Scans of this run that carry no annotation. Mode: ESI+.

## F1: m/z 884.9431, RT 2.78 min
{"peakList": [[84.046,300],[204.095,487],[244.127,999],[425.732,316],[436.185,312],[477.217,304],[501.372,283],[776.397,287],[883.362,308],[884.950,782]]}

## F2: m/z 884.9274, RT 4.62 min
{"peakList": [[349.147,190],[448.223,186],[448.266,232],[501.182,358],[572.216,281],[643.250,999],[756.337,643],[757.329,349],[813.410,200],[884.930,274]]}

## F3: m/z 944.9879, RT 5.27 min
{"peakList": [[234.048,518],[481.147,509],[496.747,636],[504.325,554],[554.295,518],[602.305,581],[661.306,545],[856.038,599],[942.835,554],[944.995,999]]}

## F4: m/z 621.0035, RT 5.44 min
{"peakList": [[102.051,831],[136.071,999],[200.097,741],[205.159,898],[244.161,674],[302.133,674],[379.695,640],[386.723,763],[456.286,662],[498.250,719]]}

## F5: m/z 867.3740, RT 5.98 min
{"peakList": [[87.104,68],[437.193,281],[438.195,75],[453.165,999],[454.167,167],[455.166,89],[497.217,69],[518.293,68],[538.806,65],[680.947,67]]}

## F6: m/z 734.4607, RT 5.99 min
{"peakList": [[102.080,123],[129.100,119],[136.078,125],[167.045,116],[168.035,256],[184.073,198],[204.104,116],[437.194,999],[438.198,240],[669.140,116]]}

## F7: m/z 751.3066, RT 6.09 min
{"peakList": [[104.053,68],[136.076,185],[187.144,111],[249.156,63],[283.122,165],[337.099,83],[437.192,999],[438.194,420],[439.205,71],[447.183,66]]}

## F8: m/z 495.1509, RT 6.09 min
{"peakList": [[137.134,188],[184.071,202],[235.093,191],[253.043,219],[301.873,199],[303.119,182],[410.945,170],[437.192,999],[438.201,306],[479.182,173]]}

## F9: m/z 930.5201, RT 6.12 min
{"peakList": [[147.077,113],[159.075,148],[169.034,119],[243.125,107],[281.156,121],[341.148,197],[358.170,999],[358.226,121],[437.195,160],[520.289,115]]}

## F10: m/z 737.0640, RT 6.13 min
{"peakList": [[86.096,270],[249.155,180],[277.156,284],[323.248,207],[348.188,164],[355.230,189],[403.206,193],[437.193,999],[438.203,178],[598.335,153]]}

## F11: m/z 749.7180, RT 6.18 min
{"peakList": [[138.087,151],[184.073,240],[249.157,252],[337.103,432],[338.104,133],[356.708,135],[437.190,999],[438.199,269],[746.601,190],[747.602,203]]}

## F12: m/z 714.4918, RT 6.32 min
{"peakList": [[63.980,73],[169.127,90],[252.267,80],[280.992,86],[282.279,999],[283.281,244],[300.287,103],[301.287,99],[406.196,73],[437.193,160]]}

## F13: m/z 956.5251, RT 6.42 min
{"peakList": [[244.127,117],[483.248,188],[542.321,999],[543.268,95],[543.323,232],[543.392,111],[544.325,121],[781.435,95],[893.453,99],[936.206,88]]}

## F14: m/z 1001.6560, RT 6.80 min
{"peakList": [[104.108,122],[184.072,517],[485.259,108],[518.321,144],[519.320,124],[522.354,999],[523.354,373],[524.278,108],[524.358,115],[544.339,218]]}

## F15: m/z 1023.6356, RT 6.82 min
{"peakList": [[184.072,136],[467.201,152],[485.261,172],[486.269,130],[496.334,168],[518.329,326],[519.307,182],[522.354,144],[544.335,999],[545.340,527]]}

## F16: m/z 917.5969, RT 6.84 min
{"peakList": [[339.290,438],[340.292,197],[420.276,185],[438.295,860],[462.296,390],[480.307,999],[481.309,202],[482.253,393],[483.257,178],[544.337,242]]}

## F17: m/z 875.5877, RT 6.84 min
{"peakList": [[266.285,106],[267.285,95],[284.296,141],[364.253,93],[420.287,164],[438.296,999],[439.300,187],[440.311,218],[544.336,244],[545.354,99]]}

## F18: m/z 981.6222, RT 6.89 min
{"peakList": [[104.107,154],[445.267,147],[485.258,140],[486.257,123],[504.342,200],[522.351,152],[544.336,999],[545.337,358],[546.355,98],[922.016,102]]}

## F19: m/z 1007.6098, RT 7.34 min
{"peakList": [[128.155,150],[184.074,245],[341.310,321],[482.320,287],[482.391,228],[504.306,184],[505.308,188],[524.365,425],[526.286,999],[527.290,521]]}

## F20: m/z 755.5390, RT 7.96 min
{"peakList": [[184.073,243],[377.267,349],[377.327,64],[378.269,74],[379.277,41],[401.266,999],[402.269,220],[403.276,112]]}

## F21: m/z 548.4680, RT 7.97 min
{"peakList": [[179.174,144],[189.081,180],[195.073,142],[219.171,440],[220.178,185],[270.280,357],[343.228,150],[377.264,155],[401.263,202],[548.469,999]]}

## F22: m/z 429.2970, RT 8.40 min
{"peakList": [[84.111,156],[97.099,175],[105.068,139],[122.069,149],[161.135,149],[179.070,144],[191.189,165],[221.148,139],[258.128,129],[429.297,999]]}

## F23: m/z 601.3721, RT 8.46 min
{"peakList": [[104.108,151],[107.052,166],[163.113,321],[184.072,199],[267.124,423],[268.123,265],[323.186,999],[415.172,673],[457.138,164],[527.301,248]]}

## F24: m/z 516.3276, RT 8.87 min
{"peakList": [[149.058,196],[175.111,164],[202.122,439],[219.174,196],[230.119,170],[248.125,487],[266.136,551],[344.182,208],[404.209,320],[516.328,999]]}

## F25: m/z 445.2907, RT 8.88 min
{"peakList": [[95.016,119],[153.021,130],[179.211,119],[200.052,104],[205.153,142],[213.142,136],[251.200,125],[333.163,261],[377.247,130],[445.290,999]]}

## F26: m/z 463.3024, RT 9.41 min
{"peakList": [[159.095,138],[214.096,145],[217.117,124],[239.186,142],[345.205,163],[351.178,301],[423.292,138],[427.297,128],[460.257,128],[463.301,999]]}

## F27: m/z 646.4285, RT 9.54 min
{"peakList": [[184.072,215],[223.096,296],[241.107,303],[280.155,259],[292.159,236],[320.150,323],[584.393,325],[586.404,272],[644.413,999],[646.428,960]]}

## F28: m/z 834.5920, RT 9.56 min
{"peakList": [[184.073,345],[236.235,330],[254.244,155],[264.269,450],[462.463,199],[492.477,999],[493.477,347],[766.568,150],[768.594,154],[817.593,130]]}

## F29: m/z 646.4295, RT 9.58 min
{"peakList": [[205.084,365],[223.097,650],[235.153,258],[265.105,283],[283.118,265],[472.266,287],[474.276,276],[586.398,312],[644.410,841],[646.424,999]]}

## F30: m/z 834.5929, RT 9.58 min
{"peakList": [[184.075,447],[264.267,939],[265.266,240],[361.284,214],[492.479,999],[493.484,305],[707.502,340],[709.513,405],[768.585,243],[816.593,200]]}

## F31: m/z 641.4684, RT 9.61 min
{"peakList": [[152.105,318],[205.083,297],[216.135,288],[234.146,359],[235.134,230],[262.144,442],[278.137,359],[280.153,999],[281.158,260],[298.163,484]]}

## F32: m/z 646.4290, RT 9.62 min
{"peakList": [[184.072,152],[223.099,240],[234.150,147],[262.140,381],[280.152,207],[474.282,210],[586.405,246],[587.410,172],[644.409,382],[646.429,999]]}

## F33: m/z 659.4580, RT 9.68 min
{"peakList": [[176.066,305],[184.072,470],[269.148,231],[509.186,270],[547.336,300],[599.440,315],[600.432,427],[643.293,715],[644.294,386],[659.458,999]]}

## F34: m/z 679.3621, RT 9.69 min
{"peakList": [[279.114,381],[335.175,396],[453.122,774],[509.184,999],[509.235,372],[510.181,369],[565.242,624],[621.307,889],[643.295,847],[677.417,530]]}

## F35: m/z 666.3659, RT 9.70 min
{"peakList": [[243.171,194],[279.114,141],[433.150,208],[509.185,425],[510.187,204],[511.194,197],[565.243,152],[621.308,999],[622.313,356],[623.309,136]]}

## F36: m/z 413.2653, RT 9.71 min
{"peakList": [[58.053,93],[77.034,101],[127.113,111],[184.892,88],[189.014,357],[190.044,114],[301.139,725],[302.137,113],[411.348,124],[413.262,999]]}

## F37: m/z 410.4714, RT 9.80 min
{"peakList": [[83.978,79],[98.986,91],[186.216,121],[189.024,77],[211.110,90],[224.170,99],[283.216,73],[301.143,78],[346.210,78],[410.468,999]]}

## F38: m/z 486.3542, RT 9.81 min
{"peakList": [[167.072,140],[168.073,95],[217.024,174],[224.117,100],[262.102,288],[305.130,191],[361.195,111],[374.228,404],[375.234,225],[486.355,999]]}

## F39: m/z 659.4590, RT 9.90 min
{"peakList": [[184.071,999],[247.150,227],[275.169,155],[292.147,183],[333.138,192],[465.249,246],[465.343,218],[599.435,423],[600.436,211],[659.462,995]]}

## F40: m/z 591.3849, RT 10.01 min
{"peakList": [[193.047,94],[211.063,88],[213.077,302],[285.129,65],[423.193,68],[479.258,263],[481.279,75],[531.356,93],[535.317,84],[591.384,999]]}

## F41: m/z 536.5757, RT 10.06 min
{"peakList": [[88.077,51],[95.084,44],[111.113,42],[126.059,46],[135.002,46],[185.162,53],[241.735,46],[284.295,101],[378.320,49],[536.575,999]]}

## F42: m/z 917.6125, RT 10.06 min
{"peakList": [[415.172,734],[416.176,316],[471.235,675],[472.239,297],[527.302,999],[528.302,664],[563.233,290],[581.243,611],[619.290,412],[637.297,493]]}

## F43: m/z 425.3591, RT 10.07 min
{"peakList": [[95.090,86],[107.998,66],[184.884,67],[217.017,80],[224.010,65],[278.990,73],[310.171,76],[315.166,86],[322.225,83],[425.359,999]]}

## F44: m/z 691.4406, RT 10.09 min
{"peakList": [[207.090,81],[251.092,248],[269.099,83],[325.164,128],[576.349,77],[579.319,77],[631.424,84],[632.422,76],[688.471,93],[691.442,999]]}

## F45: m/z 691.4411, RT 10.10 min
{"peakList": [[205.087,92],[251.091,378],[252.094,137],[269.104,165],[325.164,92],[519.292,78],[631.417,185],[632.420,81],[688.473,107],[691.441,999]]}

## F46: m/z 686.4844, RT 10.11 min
{"peakList": [[205.085,209],[223.097,176],[233.080,309],[251.092,999],[252.093,333],[269.101,840],[270.108,154],[308.147,321],[325.168,403],[500.439,174]]}

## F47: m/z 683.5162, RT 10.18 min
{"peakList": [[233.079,403],[251.090,473],[262.141,235],[269.100,999],[288.121,158],[290.133,177],[308.147,717],[309.148,239],[325.162,123],[364.213,127]]}

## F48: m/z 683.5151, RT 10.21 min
{"peakList": [[205.083,312],[251.090,999],[269.101,786],[280.149,194],[290.141,352],[308.147,931],[311.112,205],[364.211,221],[381.221,205],[382.224,188]]}

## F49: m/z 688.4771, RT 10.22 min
{"peakList": [[205.084,196],[223.097,179],[233.081,222],[234.086,152],[251.091,773],[269.102,479],[325.161,245],[628.455,182],[686.460,256],[688.477,999]]}

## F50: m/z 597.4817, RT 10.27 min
{"peakList": [[161.064,125],[179.073,127],[189.054,102],[192.141,140],[207.064,376],[225.075,999],[236.126,144],[264.123,586],[281.137,220],[299.144,113]]}

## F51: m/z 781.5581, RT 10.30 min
{"peakList": [[146.982,252],[184.073,999],[318.171,345],[346.166,742],[348.177,187],[361.277,236],[364.175,602],[365.182,173],[420.235,500],[705.539,190]]}

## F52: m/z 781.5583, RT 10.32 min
{"peakList": [[146.980,273],[184.072,338],[318.177,338],[346.166,729],[347.170,270],[361.278,188],[364.175,999],[420.232,504],[421.237,210],[599.490,293]]}

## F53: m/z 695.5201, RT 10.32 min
{"peakList": [[256.133,98],[274.141,93],[292.152,103],[302.141,111],[303.143,115],[320.150,999],[321.151,171],[376.211,156],[394.212,134],[693.435,82]]}

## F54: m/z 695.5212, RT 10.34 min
{"peakList": [[246.148,173],[256.132,196],[274.145,157],[292.155,134],[302.141,204],[303.141,131],[320.150,999],[321.153,135],[338.163,138],[376.215,202]]}

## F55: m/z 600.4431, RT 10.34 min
{"peakList": [[133.064,239],[161.058,205],[179.073,262],[207.067,492],[225.078,999],[225.841,170],[226.077,232],[243.085,239],[264.119,330],[281.136,296]]}

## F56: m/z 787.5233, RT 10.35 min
{"peakList": [[184.074,999],[185.076,223],[275.812,98],[346.164,153],[364.181,112],[365.181,100],[606.552,122],[726.484,198],[727.502,128],[787.518,179]]}

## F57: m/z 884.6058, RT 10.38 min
{"peakList": [[166.096,127],[167.089,115],[226.955,122],[230.139,113],[343.792,135],[392.243,111],[447.867,111],[581.367,122],[700.472,118],[884.612,999]]}

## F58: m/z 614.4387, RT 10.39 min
{"peakList": [[124.089,92],[153.065,101],[216.777,101],[277.124,99],[338.047,96],[372.183,158],[390.190,115],[502.311,477],[503.324,120],[614.436,999]]}

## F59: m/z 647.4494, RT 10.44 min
{"peakList": [[164.917,103],[197.027,105],[237.076,105],[256.267,113],[327.229,99],[353.170,99],[422.214,127],[535.321,286],[564.490,100],[647.450,999]]}

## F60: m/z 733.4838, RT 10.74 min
{"peakList": [[165.088,118],[178.980,117],[184.070,224],[235.093,181],[279.080,233],[339.293,276],[505.407,120],[518.369,115],[634.515,117],[733.483,999]]}

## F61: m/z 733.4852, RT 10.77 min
{"peakList": [[184.072,390],[235.099,131],[236.103,115],[279.086,179],[280.089,176],[297.095,238],[353.159,164],[730.523,121],[731.534,131],[733.487,999]]}

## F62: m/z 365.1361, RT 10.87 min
{"peakList": [[87.973,874],[90.976,846],[119.006,694],[119.095,999],[159.138,819],[184.920,791],[199.162,763],[247.097,694],[277.099,777],[301.098,860]]}

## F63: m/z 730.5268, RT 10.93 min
{"peakList": [[208.889,299],[233.083,243],[237.072,255],[279.085,999],[297.095,814],[339.293,330],[353.158,306],[391.278,340],[673.448,245],[730.529,532]]}

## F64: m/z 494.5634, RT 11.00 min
{"peakList": [[89.059,101],[160.039,95],[162.059,114],[163.000,101],[167.040,95],[175.037,115],[184.888,188],[297.281,103],[492.442,101],[494.564,999]]}

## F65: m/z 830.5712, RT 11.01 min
{"peakList": [[133.085,151],[166.096,210],[248.909,153],[264.863,149],[295.121,201],[354.188,192],[479.075,151],[774.551,221],[828.559,728],[830.574,999]]}

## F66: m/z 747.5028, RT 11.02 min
{"peakList": [[184.074,504],[184.109,57],[251.091,272],[252.093,95],[269.099,101],[270.097,55],[576.353,62],[744.532,115],[745.538,138],[747.503,999]]}

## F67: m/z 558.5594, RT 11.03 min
{"peakList": [[96.919,483],[113.059,469],[190.020,402],[206.892,396],[226.950,449],[246.057,409],[253.202,422],[321.922,416],[389.164,530],[558.556,999]]}

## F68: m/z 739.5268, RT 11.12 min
{"peakList": [[184.068,103],[251.091,422],[253.104,130],[269.101,999],[270.103,144],[280.163,87],[308.147,368],[309.156,132],[326.153,93],[381.223,157]]}

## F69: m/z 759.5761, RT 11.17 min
{"peakList": [[96.927,146],[184.073,999],[226.949,101],[253.068,187],[270.977,118],[384.979,101],[549.049,116],[559.053,103],[756.539,101],[759.576,852]]}

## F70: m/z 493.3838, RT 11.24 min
{"peakList": [[218.919,213],[242.283,219],[269.164,260],[309.349,219],[352.184,210],[363.173,216],[381.261,564],[382.253,238],[463.749,225],[493.386,999]]}

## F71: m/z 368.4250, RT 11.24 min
{"peakList": [[105.001,135],[107.969,126],[111.115,120],[121.085,135],[143.088,175],[148.097,124],[162.047,113],[230.148,142],[324.338,164],[368.425,999]]}

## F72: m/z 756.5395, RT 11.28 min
{"peakList": [[181.045,189],[184.074,260],[187.074,91],[253.069,330],[302.134,109],[320.151,555],[321.154,167],[645.419,94],[696.528,154],[756.535,999]]}

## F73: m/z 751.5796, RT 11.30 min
{"peakList": [[120.965,121],[253.068,312],[271.076,111],[302.138,278],[320.147,999],[321.151,280],[338.158,210],[577.394,104],[748.521,286],[749.544,117]]}

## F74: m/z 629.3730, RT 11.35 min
{"peakList": [[124.087,121],[147.012,104],[197.080,113],[216.912,118],[226.954,116],[236.981,108],[311.258,101],[402.966,118],[441.204,188],[629.371,999]]}

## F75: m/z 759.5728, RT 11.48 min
{"peakList": [[146.980,121],[157.121,160],[184.072,508],[221.134,125],[250.197,136],[274.138,123],[299.059,187],[756.536,352],[757.535,253],[759.575,999]]}

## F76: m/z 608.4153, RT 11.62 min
{"peakList": [[88.053,151],[226.952,155],[233.037,172],[237.979,160],[303.960,151],[342.061,139],[344.877,137],[355.882,155],[573.322,148],[608.418,999]]}

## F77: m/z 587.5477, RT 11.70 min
{"peakList": [[97.064,98],[162.050,125],[176.074,123],[190.023,137],[281.027,107],[302.922,103],[334.920,115],[449.245,112],[474.332,108],[587.550,999]]}

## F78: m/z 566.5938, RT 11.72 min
{"peakList": [[107.961,231],[137.131,265],[170.963,235],[172.077,305],[181.042,282],[212.033,238],[226.949,362],[282.274,999],[310.308,409],[311.324,379]]}

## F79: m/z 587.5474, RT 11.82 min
{"peakList": [[211.052,156],[216.914,129],[226.950,127],[247.011,118],[365.175,136],[408.057,156],[445.405,125],[494.910,170],[529.396,145],[587.542,999]]}

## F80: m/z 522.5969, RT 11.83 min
{"peakList": [[150.079,141],[176.063,111],[186.221,107],[239.146,156],[284.282,114],[357.196,139],[381.325,137],[480.510,146],[520.276,114],[522.592,999]]}

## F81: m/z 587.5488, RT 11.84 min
{"peakList": [[95.090,89],[151.075,95],[153.156,110],[155.108,86],[191.179,99],[242.131,100],[344.810,92],[419.163,92],[477.307,99],[587.545,999]]}

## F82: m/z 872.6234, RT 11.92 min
{"peakList": [[259.096,360],[305.103,294],[323.111,999],[325.111,332],[379.172,370],[397.184,382],[453.244,260],[509.305,288],[870.594,272],[872.626,579]]}

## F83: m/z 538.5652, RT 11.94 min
{"peakList": [[87.978,134],[149.952,140],[163.060,178],[281.293,214],[282.278,999],[283.284,159],[284.294,282],[436.513,136],[469.449,144],[536.573,793]]}

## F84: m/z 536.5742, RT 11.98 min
{"peakList": [[124.096,156],[216.922,199],[233.022,275],[281.296,321],[282.277,999],[283.279,193],[299.304,613],[368.038,141],[534.555,182],[536.573,815]]}

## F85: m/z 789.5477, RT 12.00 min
{"peakList": [[184.074,201],[207.103,252],[216.924,203],[280.084,330],[281.089,198],[297.094,260],[663.498,332],[786.567,487],[787.585,363],[789.548,999]]}

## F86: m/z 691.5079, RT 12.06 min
{"peakList": [[87.048,113],[238.111,103],[241.069,105],[242.076,141],[315.925,106],[352.897,138],[579.384,213],[581.399,127],[689.491,415],[691.509,999]]}

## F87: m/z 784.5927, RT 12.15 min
{"peakList": [[184.071,194],[207.101,301],[235.097,180],[279.086,999],[297.096,946],[298.100,174],[336.139,161],[353.161,841],[354.156,241],[663.503,160]]}

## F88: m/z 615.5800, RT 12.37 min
{"peakList": [[162.998,294],[216.924,376],[226.949,177],[272.977,159],[285.016,168],[317.868,217],[356.072,245],[357.067,357],[388.987,173],[615.576,999]]}

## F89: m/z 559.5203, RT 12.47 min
{"peakList": [[138.906,135],[158.965,178],[162.049,123],[195.972,139],[215.174,129],[217.074,149],[226.956,207],[255.991,125],[312.305,133],[559.517,999]]}

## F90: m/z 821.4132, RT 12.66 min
{"peakList": [[157.133,102],[162.103,114],[163.098,96],[201.162,80],[313.271,72],[377.763,80],[685.436,999],[686.438,402],[687.439,113],[688.449,77]]}

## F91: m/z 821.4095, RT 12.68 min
{"peakList": [[158.099,94],[162.101,112],[163.093,121],[174.157,73],[184.071,132],[226.956,76],[543.034,63],[685.434,999],[686.446,453],[687.449,59]]}

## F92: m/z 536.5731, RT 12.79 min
{"peakList": [[89.034,145],[90.977,154],[97.101,150],[109.106,181],[216.919,152],[270.328,181],[281.297,152],[282.277,691],[300.307,143],[536.571,999]]}

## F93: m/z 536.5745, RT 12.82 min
{"peakList": [[147.018,143],[159.022,155],[206.891,306],[216.927,173],[264.267,159],[281.298,179],[282.276,759],[299.300,147],[346.879,153],[536.575,999]]}

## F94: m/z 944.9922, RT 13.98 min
{"peakList": [[135.002,562],[602.106,677],[617.960,531],[684.839,552],[700.924,500],[768.657,541],[815.837,614],[839.473,510],[917.036,645],[944.997,999]]}

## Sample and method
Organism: Homo sapiens
Mass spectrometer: maXis
Material: sputum
Method: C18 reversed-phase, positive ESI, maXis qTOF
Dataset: Cross Sectional CF Sputum Samples
Tags: cystic fibrosis, sputum
